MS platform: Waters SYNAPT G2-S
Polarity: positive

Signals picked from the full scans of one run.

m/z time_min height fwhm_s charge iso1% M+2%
225.110 2.66 2.3e5 17 - - -
195.065 2.66 8.1e4 17 - - -
135.044 2.66 8.0e4 17 - - -
369.151 2.66 3.4e4 17 - - -
267.131 2.66 1.6e4 20 - - -
229.049 2.66 1.4e4 20 - - -
149.096 2.66 1.1e4 22 - - -
107.049 2.66 7.3e3 17 - - -
249.110 2.66 5.9e3 20 - - -
443.189 2.66 5.1e3 41 - - -
205.085 2.66 5.1e3 17 - - -
260.091 2.66 4.5e3 25 - - -
263.089 2.66 3.7e3 32 - - -
121.101 2.66 3.3e3 49 - - -
107.086 2.66 3.2e3 45 - - -
241.104 2.74 5.4e4 32 - - -
374.084 2.74 4.3e4 17 1 17 -
328.211 2.74 3.5e4 22 1 17 -
130.050 2.74 2.8e4 17 - - -
130.065 2.74 1.7e4 37 - - -
211.144 2.74 1.4e4 24 - - -
425.140 2.74 6.5e3 17 - - -
242.081 2.74 3.8e3 20 - - -
302.101 2.74 3.7e3 29 - - -
271.097 2.74 3.0e3 25 - - -
232.985 2.80 5.1e4 12 - - -
226.968 2.80 2.1e4 12 - - -
451.192 2.80 1.4e4 17 1 20 -
177.127 2.80 1.1e4 17 - - -
429.210 2.80 1.0e4 17 1 23 -
411.200 2.80 9.2e3 20 - - -
330.227 2.80 7.9e3 20 - - -
236.172 2.80 5.9e3 15 - - -
365.120 2.80 4.3e3 40 - - -
217.159 2.80 4.0e3 17 - - -
253.179 2.80 3.9e3 17 - - -
387.125 2.80 3.6e3 20 - - -
238.107 2.80 3.6e3 15 - - -
145.102 2.80 3.1e3 77 - - -
209.081 2.88 2.3e5 12 - - -
407.094 2.88 1.9e5 20 - - -
191.070 2.88 8.7e4 12 - - -
163.075 2.88 2.7e4 15 - - -
206.079 2.88 1.9e4 20 - - -
148.076 2.88 1.9e4 15 - - -
181.086 2.88 1.7e4 15 - - -
199.021 2.88 1.0e4 15 - - -
109.065 2.88 9.7e3 20 - - -
193.085 2.88 8.2e3 15 - - -
151.075 2.88 8.0e3 15 - - -
121.029 2.94 1.1e4 24 - - -
265.105 2.94 8.0e3 37 1 22 -
225.075 2.94 7.3e3 15 - - -
249.110 2.94 5.7e3 17 - - -
421.146 2.94 4.4e3 25 - - -
307.115 2.94 3.2e3 20 - - -
480.186 2.94 3.2e3 20 - - -
344.206 3.00 7.3e4 15 1 17 -
397.109 3.00 3.1e4 20 - - -
221.078 3.00 1.9e4 15 1 16 -
427.193 3.00 1.7e4 15 1 17 -
279.131 3.00 1.3e4 25 - - -
175.148 3.00 7.1e3 20 - - -
207.100 3.00 5.4e3 66 - - -
135.081 3.00 3.5e3 40 - - -
239.089 3.08 2.5e4 17 - - -
399.125 3.08 2.0e4 17 1 20 -
208.095 3.08 1.3e4 25 - - -
223.094 3.08 9.4e3 20 - - -
311.146 3.08 6.8e3 28 - - -
225.110 3.08 5.5e3 25 - - -
227.126 3.08 5.0e3 20 - - -
271.078 3.14 6.7e4 12 - - -
316.211 3.14 1.3e4 21 1 21 -
451.193 3.14 1.3e4 21 1 25 -
235.169 3.14 1.0e4 17 - - -
123.081 3.14 6.9e3 17 - - -
207.065 3.14 6.6e3 17 - - -
217.159 3.14 5.3e3 13 - - -
120.081 3.14 5.2e3 28 - - -
453.208 3.14 4.7e3 33 - - -
411.200 3.14 4.5e3 28 - - -
323.156 3.14 4.3e3 21 - - -
229.121 3.14 3.5e3 40 - - -
311.183 3.14 3.2e3 17 - - -
291.131 3.22 7.1e3 17 - - -
425.140 3.22 5.4e3 32 - - -
191.070 3.27 4.2e4 17 - - -
235.058 3.27 9.2e3 20 - - -
449.177 3.27 6.9e3 17 1 25 -
163.075 3.27 5.0e3 17 - - -
260.090 3.27 3.8e3 25 - - -
179.070 3.27 3.8e3 20 - - -
107.049 3.27 3.4e3 17 - - -
177.091 3.27 3.4e3 17 - - -
217.084 3.27 3.3e3 17 - - -
209.116 3.27 3.2e3 60 - - -
369.151 3.35 7.1e3 15 - - -
295.094 3.35 5.6e3 20 - - -
387.161 3.35 5.3e3 17 - - -
